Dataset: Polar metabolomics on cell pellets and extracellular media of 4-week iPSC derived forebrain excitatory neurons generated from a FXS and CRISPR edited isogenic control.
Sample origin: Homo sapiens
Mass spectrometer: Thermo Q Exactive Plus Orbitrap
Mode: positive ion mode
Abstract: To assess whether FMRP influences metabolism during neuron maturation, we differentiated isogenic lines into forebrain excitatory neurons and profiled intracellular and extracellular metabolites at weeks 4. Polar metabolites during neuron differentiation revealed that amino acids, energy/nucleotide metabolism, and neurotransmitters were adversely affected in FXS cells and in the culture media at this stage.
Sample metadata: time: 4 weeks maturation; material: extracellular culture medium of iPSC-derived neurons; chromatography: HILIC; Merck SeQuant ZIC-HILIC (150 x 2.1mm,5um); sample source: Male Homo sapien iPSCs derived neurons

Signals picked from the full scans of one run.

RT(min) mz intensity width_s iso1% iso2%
13.03 237.081 2.3e5 22 - -
13.03 175.106 1.5e5 10 - -
13.03 157.109 1.2e5 26 - -
13.03 254.092 1.1e5 22 - -
13.03 175.194 7.5e4 23 - -
13.03 136.112 6.6e4 40 - -
13.03 389.345 4.0e4 16 - -
13.05 219.109 7.3e5 22 8 -
13.05 175.126 4.5e5 25 - -
13.05 175.137 1.6e5 4 - -
13.05 259.075 1.5e5 22 - -
13.05 175.098 1.2e5 19 - -
13.05 339.042 6.9e4 26 - -
13.05 393.182 6.3e4 12 - -
13.05 237.164 6.0e4 100 - -
13.05 309.227 5.9e4 27 - -
13.05 257.039 5.7e4 13 - -
13.05 173.165 5.0e4 19 - -
13.05 133.076 4.6e4 42 - -
13.05 112.040 3.7e4 10 - -
13.08 371.212 3.1e5 16 - -
13.08 349.231 3.0e5 14 - -
13.08 396.228 2.2e5 26 - -
13.08 179.090 1.8e5 19 - -
13.08 393.194 1.5e5 16 - -
13.08 415.176 1.2e5 12 - -
13.08 180.074 8.9e4 17 - -
13.08 131.129 7.1e4 22 - -
13.08 240.112 6.2e4 14 - -
13.08 209.154 6.1e4 45 - -
13.08 400.244 5.9e4 97 - -
13.08 129.055 4.8e4 12 - -
13.08 213.094 4.7e4 9 - -
13.08 392.227 4.6e4 10 - -
13.10 158.093 7.6e5 23 - -
13.10 130.098 7.4e5 25 - -
13.10 238.115 2.5e5 25 - -
13.10 241.065 1.5e5 23 - -
13.10 114.103 8.4e4 32 - -
13.10 295.078 7.0e4 19 - -
13.10 317.047 6.5e4 16 - -
13.10 79.042 6.3e4 141 - -
13.10 208.170 5.5e4 35 - -
13.10 371.200 5.5e4 12 - -
13.10 164.071 4.5e4 12 - -
13.12 213.075 1.8e5 23 - -
13.12 198.104 1.4e5 17 - -
13.12 180.136 1.2e5 23 - -
13.12 317.060 1.1e5 22 - -
13.12 276.074 7.1e4 25 - -
13.12 117.139 6.2e4 39 - -
13.12 268.104 5.9e4 108 - -
13.12 230.175 5.6e4 23 - -
13.12 105.070 4.4e4 17 - -
13.15 277.073 9.9e4 16 - -
13.15 212.212 5.9e4 77 - -
13.15 234.149 5.7e4 30 - -
13.15 340.268 5.2e4 52 - -
13.15 135.117 5.0e4 29 - -
13.15 168.066 4.5e4 39 - -
13.15 192.175 4.0e4 9 - -
13.17 235.057 1.7e5 22 - -
13.17 175.144 9.6e4 32 - -
13.17 177.119 8.0e4 30 - -
13.17 453.343 7.2e4 84 - -
13.17 286.958 5.9e4 46 - -
13.17 259.063 4.2e4 14 - -
13.20 191.180 5.6e4 48 - -
13.20 212.165 4.7e4 20 - -
13.22 325.047 9.0e4 27 - -
13.22 343.045 5.3e4 23 - -
13.22 326.280 5.0e4 17 - -
13.22 94.046 5.0e4 9 - -
13.22 123.081 4.8e4 14 - -
13.22 211.108 4.4e4 16 - -
13.22 311.269 4.1e4 32 - -
13.24 175.195 5.6e4 16 - -
13.24 113.060 5.2e4 13 - -
13.24 85.085 4.8e4 10 - -
13.24 160.116 4.6e4 63 - -
13.24 137.065 4.5e4 14 - -
13.24 117.091 4.5e4 25 - -
13.27 113.091 6.5e4 98 - -
13.27 254.175 6.0e4 29 - -
13.27 238.180 5.9e4 32 - -
13.27 174.149 5.5e4 10 - -
13.27 192.138 5.3e4 32 - -
13.27 71.069 4.7e4 38 - -
13.27 203.184 4.2e4 23 - -
13.27 266.079 4.0e4 10 - -
13.29 201.160 6.0e4 71 - -
13.29 209.190 4.9e4 25 - -
13.32 297.960 4.7e4 12 - -
13.32 135.081 4.3e4 10 - -
13.34 111.067 4.6e4 12 - -
13.34 200.237 4.5e4 14 - -
13.34 133.086 3.9e4 19 - -
13.37 197.129 4.5e4 72 - -
13.37 159.100 4.1e4 16 - -
13.39 290.269 6.7e4 17 - -
13.39 167.118 5.6e4 23 - -
13.39 213.094 5.2e4 19 - -
13.39 230.175 4.7e4 23 - -
13.39 196.126 4.6e4 10 - -
13.41 96.958 4.5e4 10 - -
13.44 198.128 6.2e4 43 - -
13.44 182.024 5.5e4 39 - -
13.44 75.094 5.2e4 56 - -
13.44 220.206 4.3e4 9 - -
13.44 185.184 4.3e4 20 - -
13.44 216.123 3.7e4 14 - -
13.44 140.021 3.2e4 13 - -
13.46 200.165 6.2e4 39 - -
13.46 286.310 4.4e4 26 - -
13.46 106.053 4.4e4 36 - -
13.46 128.090 4.1e4 14 - -
13.49 150.078 4.9e4 32 - -
13.49 182.118 4.7e4 32 - -
13.53 265.112 3.2e5 6 - -
13.53 162.113 3.1e5 7 - -
13.53 170.081 1.6e5 9 - -
13.53 130.050 1.4e5 9 - -
13.53 147.076 1.0e5 10 - -
13.53 155.093 9.7e4 19 - -
13.53 204.123 8.0e4 13 - -
13.53 167.090 7.2e4 26 - -
13.53 127.098 5.7e4 25 - -
13.53 158.986 5.6e4 27 - -
13.53 107.071 5.5e4 43 - -
13.53 211.108 5.2e4 10 - -
13.53 161.092 4.9e4 12 - -
13.53 214.099 4.6e4 38 - -
13.53 180.113 4.5e4 17 - -
13.53 126.086 4.0e4 53 - -
13.56 286.958 4.9e4 19 - -
13.56 174.149 4.8e4 22 - -
13.56 194.154 4.6e4 22 - -
13.56 280.169 4.6e4 25 - -
13.56 186.124 4.1e4 20 - -
13.56 162.103 3.9e4 10 - -
13.58 242.999 4.8e4 50 - -
13.58 167.154 4.5e4 22 - -
13.58 254.175 4.4e4 16 - -
13.58 71.069 3.4e4 10 - -
13.61 189.135 8.0e4 22 - -
13.61 186.961 7.4e4 267 - -
13.61 166.123 5.1e4 69 - -
13.61 429.279 4.2e4 35 - -
13.65 178.059 6.5e4 127 - -
13.65 241.180 5.1e4 36 - -
13.65 209.139 4.9e4 63 - -
13.68 140.021 4.1e4 24 - -
13.70 164.930 3.1e5 133 - -
13.70 163.033 8.2e4 157 - -
13.70 389.345 5.5e4 72 - -
13.70 140.959 4.5e4 45 - -
13.70 105.070 3.8e4 27 - -
13.70 290.269 3.3e4 9 - -
13.73 222.921 7.2e4 167 - -
13.73 216.123 4.1e4 23 - -
13.73 255.195 3.4e4 13 - -
13.75 141.051 1.3e5 144 - -
13.75 223.955 1.1e5 126 - -
13.75 150.027 5.1e4 92 - -
13.75 130.061 2.9e4 14 - -
13.77 154.990 4.8e4 9 - -
13.77 164.921 4.6e4 30 - -
13.77 71.069 4.2e4 22 - -
13.77 116.082 4.0e4 13 - -
13.80 166.065 1.8e5 211 - -
13.80 180.904 7.3e4 121 - -
13.80 212.033 5.5e4 68 - -
13.80 200.201 4.4e4 17 - -
13.80 161.092 4.2e4 26 - -
13.80 187.144 3.8e4 9 - -
13.80 172.146 3.1e4 17 - -
13.82 201.973 8.4e4 112 - -
13.82 111.044 5.2e4 42 - -
13.82 202.144 4.1e4 13 - -
13.85 204.923 5.0e4 48 - -
13.85 135.081 4.8e4 47 - -
13.87 217.950 5.8e4 115 - -
13.87 218.896 4.4e4 11 - -
13.89 122.007 2.9e5 140 - -
13.89 226.904 6.2e4 75 - -
13.89 88.051 6.1e4 72 - -
13.89 105.034 5.2e4 37 - -
13.89 227.164 4.3e4 23 - -
13.92 162.929 8.0e4 156 - -
13.92 218.984 7.6e4 105 - -
13.92 157.989 5.9e4 89 - -
13.92 219.983 4.8e4 27 - -
13.94 139.018 8.3e5 147 - -
13.94 165.071 7.1e4 167 - -
13.94 221.074 6.0e4 134 - -
13.94 126.075 5.6e4 97 - -
13.94 141.091 4.2e4 30 - -
13.97 160.901 5.0e4 112 - -
13.97 145.108 4.3e4 10 - -
13.97 171.138 4.1e4 10 - -
13.97 211.169 3.7e4 11 - -
13.97 180.077 3.3e4 7 - -
13.99 125.038 2.6e5 302 - -
13.99 124.041 2.0e5 231 - -
13.99 128.144 6.5e4 149 - -
13.99 242.907 5.9e4 111 - -
13.99 113.060 5.3e4 30 - -
13.99 197.154 4.1e4 19 - -
13.99 239.932 3.9e4 14 - -
13.99 209.103 3.9e4 10 - -
13.99 235.181 3.6e4 42 - -
14.01 351.937 5.6e4 49 - -
14.01 133.101 4.2e4 39 - -
14.01 122.970 3.6e4 27 - -
14.04 205.108 5.4e4 17 - -
14.04 173.082 5.2e4 55 - -
14.04 124.004 3.9e4 36 - -
14.06 203.956 8.0e4 127 - -
14.06 159.100 4.2e4 10 - -
14.09 185.117 3.6e4 23 - -
14.09 163.087 3.4e4 7 - -
14.11 161.082 5.3e4 102 - -
14.11 176.093 4.9e4 86 - -
14.11 183.102 4.5e4 42 - -
14.11 177.077 3.2e4 20 - -
14.13 105.070 3.9e4 6 - -
14.16 121.076 7.1e4 121 - -
14.16 223.154 4.8e4 62 - -
14.16 99.075 4.8e4 50 - -
14.16 133.076 4.7e4 36 - -
14.18 188.093 6.7e4 73 - -
14.18 178.036 5.7e4 149 - -
14.18 123.117 3.8e4 11 - -
14.21 113.060 5.0e4 7 - -
14.23 98.080 6.2e4 65 - -
14.23 111.075 5.8e4 176 - -
14.23 151.035 5.8e4 156 - -
14.23 208.170 4.7e4 20 - -
14.23 187.144 4.6e4 11 - -
14.23 133.086 4.6e4 13 - -
14.23 137.107 4.4e4 66 - -
14.23 106.053 4.3e4 30 - -
14.23 196.108 3.8e4 20 - -
14.23 241.216 3.6e4 19 - -
14.25 219.989 6.1e4 105 - -
14.25 137.065 5.6e4 127 - -
14.25 96.958 5.6e4 91 - -
14.25 165.113 5.6e4 66 - -
14.25 162.103 4.6e4 24 - -
14.25 237.196 4.0e4 27 - -
14.28 135.067 8.5e4 62 - -
14.28 280.984 6.9e4 154 - -
14.28 181.031 6.6e4 133 - -
14.28 241.180 5.6e4 10 - -
14.28 187.945 5.3e4 23 - -
14.28 148.116 5.1e4 17 - -
14.28 314.269 4.9e4 23 - -
14.28 214.099 4.5e4 24 - -
14.28 204.124 4.4e4 16 - -
14.28 83.050 4.1e4 30 - -
14.28 297.242 4.0e4 40 - -
14.30 137.984 1.6e5 179 - -
14.30 78.956 7.5e4 121 - -
14.30 202.918 6.8e4 159 - -
14.30 139.062 6.5e4 114 - -
14.30 164.921 6.1e4 19 - -
14.30 111.067 6.0e4 120 - -
14.30 161.999 5.4e4 133 - -
14.30 218.895 4.9e4 23 - -
14.30 183.113 4.8e4 99 - -
14.30 180.113 4.6e4 47 - -
14.30 146.926 4.6e4 20 - -
14.30 254.175 4.2e4 42 - -
14.30 438.841 3.8e4 34 - -
14.30 227.201 3.6e4 14 - -
14.32 211.097 3.9e4 27 - -
14.35 154.990 5.7e4 42 - -
14.35 188.942 5.2e4 75 - -
14.35 182.024 4.9e4 26 - -
14.35 200.201 4.3e4 7 - -
14.35 235.181 4.0e4 26 - -
14.35 174.149 4.0e4 9 - -
14.35 194.154 3.4e4 16 - -
14.37 123.075 5.8e4 52 - -
14.37 178.109 5.5e4 45 - -
14.37 205.109 4.6e4 25 - -
14.37 170.081 4.0e4 13 - -
14.37 219.983 4.0e4 23 - -
14.37 133.101 3.7e4 10 - -
14.40 177.113 6.2e4 104 - -
14.40 125.091 5.7e4 59 - -
14.40 212.212 4.1e4 37 - -
14.42 145.934 5.8e4 127 - -
14.42 154.061 4.6e4 60 - -
14.42 173.092 4.6e4 33 - -
14.42 185.165 3.8e4 26 - -
14.44 250.892 6.8e4 92 - -
14.44 149.096 4.6e4 16 - -
14.44 182.118 4.4e4 36 - -
14.47 195.974 6.1e4 104 - -
14.47 189.114 5.5e4 47 - -
14.47 453.343 4.8e4 13 - -
14.47 122.970 4.6e4 29 - -
14.47 111.044 4.2e4 24 - -
14.47 171.077 4.2e4 13 - -
14.47 220.119 3.7e4 14 - -
14.47 176.082 3.6e4 14 - -
14.49 136.112 4.7e4 115 - -
14.49 216.123 4.4e4 39 - -
14.49 191.180 4.1e4 29 - -
14.49 121.101 4.1e4 9 - -
14.49 192.102 4.0e4 36 - -
14.49 187.098 3.8e4 65 - -
14.52 237.196 4.0e4 9 - -
14.54 197.129 5.0e4 14 - -
14.54 117.091 4.9e4 72 - -
14.54 272.186 4.8e4 81 - -
14.54 119.040 3.9e4 9 - -
14.54 373.322 3.7e4 14 - -
14.56 197.009 8.1e4 130 - -
14.56 199.170 5.7e4 53 - -
14.56 135.081 4.8e4 23 - -
14.56 162.103 4.1e4 38 - -
14.56 123.007 3.8e4 17 - -
14.56 133.076 3.6e4 6 - -
14.56 180.138 3.4e4 13 - -
14.59 123.081 5.5e4 164 - -
14.59 227.164 4.1e4 12 - -
14.59 130.050 3.9e4 14 - -
14.61 113.046 6.6e4 150 - -
14.61 314.269 5.0e4 12 - -
14.61 164.921 3.9e4 9 - -
14.61 475.956 3.5e4 13 - -
14.64 256.984 5.4e4 68 - -
14.64 241.180 4.8e4 38 - -
14.64 75.064 4.7e4 17 - -
14.64 126.086 3.8e4 13 - -
14.66 452.881 8.2e4 167 - -
14.66 221.017 8.0e4 153 - -
14.66 185.117 4.3e4 24 - -
14.66 239.932 4.2e4 12 - -
14.66 313.176 3.4e4 22 - -
14.66 212.128 3.3e4 16 - -
14.68 375.937 7.9e4 146 - -
14.68 166.123 5.6e4 20 - -
14.68 309.227 5.2e4 23 - -
14.68 133.086 4.6e4 23 - -
14.68 232.170 4.4e4 10 - -
14.68 192.175 4.1e4 37 - -
14.68 171.157 3.6e4 14 - -
14.71 133.101 4.6e4 19 - -
14.71 241.216 4.3e4 16 - -
14.73 94.046 5.4e4 25 - -
14.76 187.945 4.0e4 16 - -
14.76 211.133 3.2e4 22 - -
14.78 226.904 4.4e4 16 - -
14.78 140.959 3.4e4 29 - -
14.81 389.345 5.8e4 33 - -
14.81 83.050 5.7e4 64 - -
14.81 123.117 4.4e4 13 - -
14.83 184.920 5.7e4 76 - -
14.83 214.099 5.2e4 36 - -
14.83 135.117 5.0e4 55 - -
14.85 351.937 6.6e4 123 - -
14.85 113.060 4.7e4 56 - -
14.85 124.004 4.2e4 14 - -
14.88 268.893 5.2e4 91 - -
14.88 212.033 4.6e4 9 - -
14.88 242.999 3.2e4 10 - -
14.90 120.973 2.2e5 190 - -
14.90 105.070 5.2e4 22 - -
14.90 218.896 4.4e4 23 - -
14.93 274.994 6.6e4 82 - -
14.93 266.080 5.3e4 92 - -
14.93 180.138 5.3e4 22 - -
14.93 141.091 5.2e4 43 - -
14.93 130.050 4.7e4 32 - -
14.93 185.117 4.3e4 35 - -
14.93 178.086 4.1e4 9 - -
14.93 161.092 4.1e4 20 - -
14.95 74.095 8.7e4 48 - -
14.95 204.124 5.5e4 13 - -
14.95 84.064 5.5e4 84 - -
14.95 89.055 3.5e4 26 - -
14.97 238.180 5.1e4 68 - -
14.97 207.124 4.7e4 14 - -
15.00 216.123 4.4e4 20 - -
15.00 176.092 4.4e4 35 - -
15.00 125.091 3.9e4 10 - -
15.00 173.117 3.4e4 12 - -
15.02 206.190 5.7e4 154 - -
15.02 192.138 5.6e4 146 - -
15.02 215.158 4.7e4 75 - -
15.02 213.148 4.7e4 36 - -
15.02 230.175 4.5e4 62 - -
15.02 199.133 4.1e4 17 - -
15.02 260.072 4.1e4 42 - -
15.05 184.108 5.9e4 144 - -
15.05 126.086 4.2e4 9 - -
15.07 309.227 5.3e4 16 - -
